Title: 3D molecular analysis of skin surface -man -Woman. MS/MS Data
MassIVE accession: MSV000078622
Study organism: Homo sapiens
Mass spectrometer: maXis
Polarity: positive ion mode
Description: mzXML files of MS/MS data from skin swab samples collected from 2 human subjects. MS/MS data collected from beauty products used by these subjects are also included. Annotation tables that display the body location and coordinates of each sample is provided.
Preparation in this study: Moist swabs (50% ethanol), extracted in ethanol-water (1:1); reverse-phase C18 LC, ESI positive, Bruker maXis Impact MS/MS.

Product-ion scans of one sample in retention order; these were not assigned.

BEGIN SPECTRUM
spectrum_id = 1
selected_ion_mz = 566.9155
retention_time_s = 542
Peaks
> 133.085 [0.24]
> 134.999 [0.21]
> 158.965 [0.39]
> 184.886 [0.22]
> 226.951 [0.53]
> 231.081 [0.20]
> 294.951 [0.32]
> 360.954 [0.27]
> 362.927 [0.45]
> 367.021 [0.20]
> 373.114 [0.23]
> 393.167 [0.35]
> 430.914 [1.00]
> 430.989 [0.20]
> 442.294 [0.20]
> 481.186 [0.20]
> 498.893 [0.23]
> 532.360 [0.35]
> 532.856 [0.30]
> 539.502 [0.20]
> 563.384 [0.24]
> 564.226 [0.23]
END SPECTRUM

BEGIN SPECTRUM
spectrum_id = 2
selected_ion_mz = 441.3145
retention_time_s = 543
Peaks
> 105.080 [0.43]
> 173.076 [0.78]
> 173.099 [0.59]
> 258.901 [0.35]
> 305.080 [0.63]
> 306.273 [0.61]
> 306.892 [0.81]
> 310.277 [0.68]
> 310.985 [0.52]
> 337.808 [0.59]
> 371.164 [0.52]
> 372.376 [0.28]
> 406.712 [0.56]
> 421.450 [1.00]
> 422.930 [0.56]
> 439.153 [0.61]
> 439.227 [0.56]
> 439.257 [0.44]
> 439.331 [0.67]
END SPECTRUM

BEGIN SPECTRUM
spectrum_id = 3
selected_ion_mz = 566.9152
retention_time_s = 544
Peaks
> 139.061 [0.16]
> 140.957 [0.15]
> 158.966 [0.39]
> 184.887 [0.15]
> 203.225 [0.20]
> 226.951 [0.16]
> 295.974 [0.16]
> 310.310 [0.19]
> 362.928 [0.27]
> 381.311 [0.15]
> 397.892 [0.16]
> 430.913 [1.00]
> 430.960 [0.32]
> 431.910 [0.21]
> 432.886 [0.21]
> 439.090 [0.17]
> 498.390 [0.18]
> 498.896 [0.26]
> 547.339 [0.17]
> 549.020 [0.17]
> 564.438 [0.20]
> 565.209 [0.16]
END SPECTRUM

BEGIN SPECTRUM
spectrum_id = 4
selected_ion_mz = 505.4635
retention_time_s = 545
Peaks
> 125.132 [0.49]
> 184.888 [0.50]
> 236.940 [0.61]
> 243.115 [0.49]
> 255.265 [1.00]
> 298.028 [0.51]
> 313.307 [0.38]
> 335.220 [0.36]
> 378.325 [0.46]
> 381.097 [0.50]
> 412.256 [0.64]
> 420.948 [0.69]
> 437.224 [0.36]
> 438.244 [0.60]
> 441.277 [0.41]
> 444.275 [0.50]
> 456.734 [0.40]
> 459.216 [0.39]
> 503.341 [0.58]
> 503.378 [0.73]
> 503.413 [0.35]
> 505.467 [0.65]
END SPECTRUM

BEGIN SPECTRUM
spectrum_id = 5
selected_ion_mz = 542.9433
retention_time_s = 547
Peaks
> 122.097 [0.37]
> 132.988 [0.28]
> 196.078 [0.33]
> 203.066 [0.32]
> 270.975 [0.50]
> 271.079 [0.28]
> 338.936 [0.36]
> 362.945 [0.35]
> 378.886 [0.41]
> 407.955 [0.42]
> 458.954 [0.64]
> 469.723 [0.28]
> 472.050 [0.37]
> 474.944 [1.00]
> 477.222 [0.35]
> 498.950 [0.34]
> 507.301 [0.28]
> 508.301 [0.30]
> 540.341 [0.35]
> 540.426 [0.29]
> 541.261 [0.57]
> 541.350 [0.43]
END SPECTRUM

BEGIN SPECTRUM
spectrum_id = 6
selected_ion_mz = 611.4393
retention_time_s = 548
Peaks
> 114.998 [0.27]
> 135.003 [0.27]
> 226.955 [0.57]
> 270.982 [0.52]
> 273.950 [0.27]
> 338.958 [0.23]
> 373.957 [0.25]
> 385.918 [0.24]
> 447.911 [0.40]
> 448.947 [0.27]
> 458.944 [0.23]
> 469.947 [0.27]
> 472.803 [0.25]
> 472.902 [0.23]
> 474.944 [0.66]
> 554.386 [0.24]
> 576.391 [0.27]
> 596.076 [0.30]
> 608.744 [0.32]
> 609.327 [0.31]
> 609.389 [1.00]
> 609.893 [0.26]
END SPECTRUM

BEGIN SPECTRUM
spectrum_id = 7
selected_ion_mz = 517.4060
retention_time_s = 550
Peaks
> 190.905 [0.70]
> 217.048 [0.54]
> 226.951 [0.79]
> 233.115 [0.81]
> 234.125 [0.59]
> 242.930 [0.54]
> 243.953 [0.89]
> 246.109 [0.54]
> 247.926 [0.57]
> 264.939 [0.84]
> 265.966 [0.68]
> 310.975 [0.52]
> 312.911 [0.52]
> 315.004 [0.60]
> 361.173 [0.70]
> 378.890 [0.49]
> 400.902 [0.49]
> 449.221 [0.51]
> 452.195 [0.68]
> 486.780 [0.60]
> 515.346 [1.00]
> 515.446 [0.62]
END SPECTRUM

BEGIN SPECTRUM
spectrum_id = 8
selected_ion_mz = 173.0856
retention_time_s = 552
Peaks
> 92.076 [0.98]
> 98.092 [0.80]
> 115.051 [0.42]
> 130.929 [1.00]
> 150.980 [0.66]
> 158.975 [0.88]
END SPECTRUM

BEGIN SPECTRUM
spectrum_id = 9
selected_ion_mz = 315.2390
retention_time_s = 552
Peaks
> 128.048 [0.06]
> 135.005 [1.00]
> 149.926 [0.47]
> 184.897 [0.28]
> 193.921 [0.06]
> 227.133 [0.55]
> 296.303 [0.42]
> 313.204 [0.78]
> 313.373 [0.64]
END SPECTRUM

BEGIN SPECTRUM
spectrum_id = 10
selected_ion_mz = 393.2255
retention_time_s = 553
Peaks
> 149.030 [0.82]
> 150.006 [0.45]
> 158.970 [0.22]
> 163.142 [0.76]
> 210.012 [0.47]
> 212.267 [0.45]
> 226.955 [0.58]
> 255.979 [0.64]
> 256.046 [0.60]
> 308.967 [1.00]
> 325.133 [0.60]
> 346.965 [0.71]
> 358.742 [0.95]
> 372.204 [0.51]
> 391.193 [0.42]
> 391.279 [0.69]
> 391.307 [0.71]
END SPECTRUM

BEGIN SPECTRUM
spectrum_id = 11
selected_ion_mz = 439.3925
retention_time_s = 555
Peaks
> 140.140 [0.11]
> 218.919 [0.09]
> 227.958 [0.16]
> 260.883 [0.14]
> 285.948 [0.14]
> 297.997 [0.15]
> 315.744 [0.17]
> 364.900 [0.16]
> 368.917 [0.14]
> 370.915 [0.18]
> 372.150 [0.13]
> 374.214 [0.21]
> 396.187 [0.05]
> 437.241 [1.00]
> 437.284 [0.10]
> 437.490 [0.18]
END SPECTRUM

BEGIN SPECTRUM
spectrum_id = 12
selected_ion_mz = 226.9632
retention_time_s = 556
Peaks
> 81.980 [0.09]
> 82.086 [0.56]
> 83.070 [0.71]
> 99.968 [0.15]
> 116.974 [0.75]
> 131.088 [0.60]
> 145.956 [0.40]
> 155.058 [0.62]
> 157.087 [0.60]
> 158.965 [1.00]
> 170.091 [0.72]
> 183.096 [0.72]
> 184.997 [0.60]
> 198.120 [0.69]
> 204.023 [0.69]
> 225.110 [0.49]
END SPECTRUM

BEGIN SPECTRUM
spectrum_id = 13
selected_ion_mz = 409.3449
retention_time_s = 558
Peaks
> 135.005 [1.00]
> 136.009 [0.75]
> 243.767 [0.14]
> 251.905 [0.66]
> 269.228 [1.00]
> 270.974 [1.00]
> 271.020 [0.68]
> 271.977 [0.89]
> 301.739 [0.11]
> 330.287 [0.80]
> 349.177 [0.39]
> 361.147 [0.98]
> 376.222 [0.98]
> 407.157 [0.68]
> 407.197 [0.73]
END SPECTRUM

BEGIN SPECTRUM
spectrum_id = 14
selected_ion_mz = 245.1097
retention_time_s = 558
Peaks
> 107.965 [0.88]
> 107.990 [0.50]
> 136.023 [0.60]
> 176.078 [0.88]
> 188.111 [1.00]
> 243.090 [0.70]
> 243.164 [0.40]
END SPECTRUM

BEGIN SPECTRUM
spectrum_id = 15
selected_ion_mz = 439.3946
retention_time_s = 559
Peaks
> 210.788 [0.02]
> 213.830 [0.09]
> 226.947 [0.13]
> 266.866 [0.10]
> 297.262 [0.17]
> 304.892 [0.13]
> 304.975 [0.11]
> 308.244 [0.04]
> 315.302 [0.13]
> 315.818 [0.09]
> 342.347 [0.12]
> 367.238 [0.12]
> 371.164 [0.10]
> 382.302 [0.11]
> 406.712 [0.15]
> 428.658 [0.13]
> 428.856 [0.13]
> 434.665 [0.07]
> 437.237 [1.00]
> 437.349 [0.12]
END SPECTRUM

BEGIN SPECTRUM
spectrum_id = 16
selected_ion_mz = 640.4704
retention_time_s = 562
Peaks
> 121.013 [0.70]
> 216.925 [0.65]
> 220.772 [0.49]
> 232.905 [0.52]
> 247.137 [0.56]
> 260.103 [0.59]
> 311.298 [0.49]
> 353.149 [0.53]
> 397.475 [0.73]
> 423.225 [0.52]
> 503.972 [0.54]
> 539.385 [0.75]
> 546.534 [0.52]
> 566.888 [0.69]
> 597.422 [0.49]
> 617.904 [0.70]
> 635.689 [0.56]
> 637.305 [0.83]
> 637.469 [0.98]
> 637.571 [0.68]
> 637.903 [0.56]
> 638.425 [1.00]
END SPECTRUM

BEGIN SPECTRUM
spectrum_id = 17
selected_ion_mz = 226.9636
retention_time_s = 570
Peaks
> 90.977 [0.34]
> 116.969 [0.28]
> 143.956 [0.31]
> 158.964 [1.00]
> 170.081 [0.35]
> 182.082 [0.21]
> 197.110 [0.32]
> 212.041 [0.28]
END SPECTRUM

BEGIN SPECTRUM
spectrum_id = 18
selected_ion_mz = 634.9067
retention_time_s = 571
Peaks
> 90.979 [0.19]
> 117.094 [0.20]
> 142.934 [0.21]
> 226.951 [0.82]
> 227.955 [0.27]
> 242.925 [0.24]
> 299.104 [0.19]
> 336.241 [0.24]
> 354.267 [0.23]
> 362.869 [0.20]
> 362.926 [1.00]
> 364.983 [0.20]
> 411.812 [0.21]
> 418.900 [0.29]
> 430.912 [0.82]
> 536.919 [0.19]
> 566.885 [0.20]
> 569.309 [0.22]
> 609.130 [0.29]
> 609.976 [0.23]
> 631.346 [0.33]
> 632.841 [0.19]
END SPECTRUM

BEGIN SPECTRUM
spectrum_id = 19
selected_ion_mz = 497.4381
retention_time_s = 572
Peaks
> 90.981 [0.20]
> 136.048 [0.10]
> 158.968 [0.12]
> 197.837 [0.11]
> 226.952 [1.00]
> 230.800 [0.11]
> 292.921 [0.12]
> 294.943 [0.19]
> 362.923 [0.29]
> 363.165 [0.10]
> 364.892 [0.12]
> 386.179 [0.12]
> 402.214 [0.11]
> 430.925 [0.10]
> 431.943 [0.10]
> 460.808 [0.12]
> 468.245 [0.10]
> 482.072 [0.10]
> 494.289 [0.10]
> 495.166 [0.11]
> 495.235 [0.10]
> 495.378 [0.11]
END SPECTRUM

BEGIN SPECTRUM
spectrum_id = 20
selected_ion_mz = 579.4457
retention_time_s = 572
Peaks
> 164.923 [0.67]
> 226.955 [0.60]
> 233.994 [0.65]
> 237.106 [0.73]
> 247.124 [0.65]
> 296.984 [0.58]
> 303.147 [0.58]
> 307.989 [0.98]
> 311.933 [0.79]
> 413.267 [0.69]
> 430.889 [0.69]
> 443.353 [0.85]
> 447.901 [0.85]
> 485.994 [0.73]
> 510.843 [0.65]
> 512.395 [0.63]
> 512.697 [0.75]
> 545.822 [1.00]
> 547.771 [0.77]
> 576.882 [0.88]
> 577.403 [0.67]
> 577.877 [0.73]
END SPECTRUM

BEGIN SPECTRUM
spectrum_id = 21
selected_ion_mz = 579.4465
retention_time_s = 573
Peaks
> 135.001 [0.38]
> 142.938 [0.31]
> 226.953 [1.00]
> 259.086 [0.36]
> 270.980 [0.38]
> 307.891 [0.35]
> 327.368 [0.33]
> 328.211 [0.36]
> 355.962 [0.38]
> 361.192 [0.44]
> 378.905 [0.33]
> 378.944 [0.34]
> 395.846 [0.36]
> 419.031 [0.32]
> 470.560 [0.41]
> 483.217 [0.32]
> 515.671 [0.33]
> 537.864 [0.36]
> 538.571 [0.31]
> 540.530 [0.38]
> 576.384 [0.43]
> 577.853 [0.39]
END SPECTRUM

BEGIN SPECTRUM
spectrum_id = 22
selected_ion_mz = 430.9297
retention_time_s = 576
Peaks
> 91.980 [0.12]
> 132.892 [0.10]
> 149.188 [0.05]
> 158.969 [0.11]
> 173.125 [0.07]
> 217.024 [0.04]
> 224.903 [0.04]
> 226.953 [1.00]
> 227.958 [0.06]
> 228.962 [0.07]
> 294.936 [0.08]
> 295.094 [0.08]
> 296.922 [0.08]
> 298.003 [0.10]
> 345.150 [0.06]
> 360.005 [0.03]
> 362.919 [0.10]
> 428.290 [0.07]
> 428.323 [0.05]
> 428.743 [0.13]
> 429.166 [0.11]
> 429.316 [0.12]
END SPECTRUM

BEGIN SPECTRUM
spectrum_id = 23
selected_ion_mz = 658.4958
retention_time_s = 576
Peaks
> 129.091 [0.49]
> 135.006 [0.53]
> 174.907 [0.48]
> 184.931 [0.47]
> 206.986 [0.59]
> 226.952 [0.47]
> 251.018 [0.53]
> 294.946 [0.49]
> 327.922 [0.49]
> 345.228 [0.49]
> 388.273 [0.65]
> 388.857 [0.57]
> 394.346 [0.49]
> 401.232 [0.82]
> 474.946 [0.47]
> 510.351 [0.48]
> 519.880 [0.48]
> 590.503 [0.54]
> 592.821 [1.00]
> 620.398 [0.51]
> 630.490 [0.51]
> 655.505 [0.88]
END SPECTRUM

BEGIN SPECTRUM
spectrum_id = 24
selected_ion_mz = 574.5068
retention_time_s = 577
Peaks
> 226.973 [0.22]
> 242.922 [0.55]
> 270.977 [0.46]
> 287.983 [0.31]
> 324.702 [0.28]
> 389.046 [0.06]
> 392.870 [0.29]
> 452.384 [0.26]
> 460.752 [0.42]
> 463.207 [0.39]
> 487.473 [0.22]
> 489.236 [0.21]
> 489.306 [0.45]
> 560.534 [0.45]
> 570.709 [0.55]
> 571.400 [1.00]
> 571.831 [0.43]
> 571.908 [0.54]
> 572.326 [0.42]
> 572.412 [0.83]
> 572.890 [0.58]
END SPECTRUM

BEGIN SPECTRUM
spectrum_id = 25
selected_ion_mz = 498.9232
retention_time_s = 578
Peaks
> 121.973 [0.09]
> 155.165 [0.09]
> 158.965 [0.09]
> 162.045 [0.07]
> 179.130 [0.08]
> 226.953 [1.00]
> 227.955 [0.09]
> 228.950 [0.08]
> 294.935 [0.17]
> 294.961 [0.08]
> 362.923 [0.23]
> 363.934 [0.12]
> 397.217 [0.09]
> 400.388 [0.14]
> 411.198 [0.09]
> 430.901 [0.08]
> 432.913 [0.07]
> 458.948 [0.09]
> 463.259 [0.09]
> 496.255 [0.08]
> 497.242 [0.09]
> 497.380 [0.10]
END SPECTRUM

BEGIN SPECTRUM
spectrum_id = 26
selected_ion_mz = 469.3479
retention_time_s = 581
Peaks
> 115.079 [0.48]
> 136.922 [0.23]
> 137.013 [0.35]
> 197.969 [0.52]
> 200.959 [0.35]
> 201.074 [0.47]
> 226.952 [0.32]
> 265.761 [0.40]
> 265.937 [0.32]
> 265.963 [1.00]
> 270.974 [0.64]
> 311.150 [0.20]
> 332.021 [0.33]
> 336.927 [0.48]
> 353.271 [0.42]
> 372.230 [0.55]
> 426.148 [0.47]
> 466.317 [0.64]
> 467.280 [0.63]
> 467.353 [0.33]
END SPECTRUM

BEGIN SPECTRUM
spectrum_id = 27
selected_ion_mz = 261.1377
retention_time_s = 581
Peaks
> 107.965 [0.79]
> 156.867 [0.67]
> 195.972 [0.83]
> 229.242 [0.70]
> 237.136 [0.21]
> 259.077 [1.00]
> 259.117 [0.21]
END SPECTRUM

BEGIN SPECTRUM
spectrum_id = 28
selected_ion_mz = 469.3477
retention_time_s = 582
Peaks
> 88.020 [0.37]
> 105.872 [0.44]
> 159.058 [0.30]
> 199.961 [0.30]
> 200.950 [0.36]
> 217.100 [0.35]
> 226.945 [0.46]
> 242.854 [0.35]
> 265.964 [1.00]
> 352.180 [0.39]
> 393.352 [0.43]
> 399.075 [0.28]
> 401.945 [0.73]
> 402.214 [0.38]
> 421.021 [0.48]
> 451.987 [0.32]
> 466.309 [0.46]
> 467.095 [0.30]
> 467.219 [0.33]
> 467.252 [0.31]
> 467.328 [0.34]
> 467.379 [0.34]
END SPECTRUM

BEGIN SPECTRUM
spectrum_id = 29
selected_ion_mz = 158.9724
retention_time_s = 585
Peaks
> 114.093 [0.32]
> 117.148 [0.39]
> 117.985 [0.35]
> 121.087 [0.63]
> 126.970 [0.28]
> 146.086 [1.00]
> 147.103 [0.33]
END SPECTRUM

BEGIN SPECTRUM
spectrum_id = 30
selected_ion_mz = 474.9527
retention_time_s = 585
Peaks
> 135.005 [0.25]
> 253.245 [0.12]
> 268.986 [0.16]
> 270.982 [1.00]
> 288.991 [0.28]
> 335.213 [0.20]
> 336.924 [0.13]
> 338.957 [0.18]
> 339.962 [0.17]
> 342.855 [0.26]
> 391.208 [0.25]
> 406.961 [0.24]
> 407.226 [0.16]
> 407.949 [0.13]
> 414.307 [0.33]
> 419.218 [0.24]
> 443.445 [0.19]
> 464.352 [0.13]
> 473.040 [0.18]
> 473.213 [0.22]
> 473.244 [0.23]
> 473.351 [0.48]
END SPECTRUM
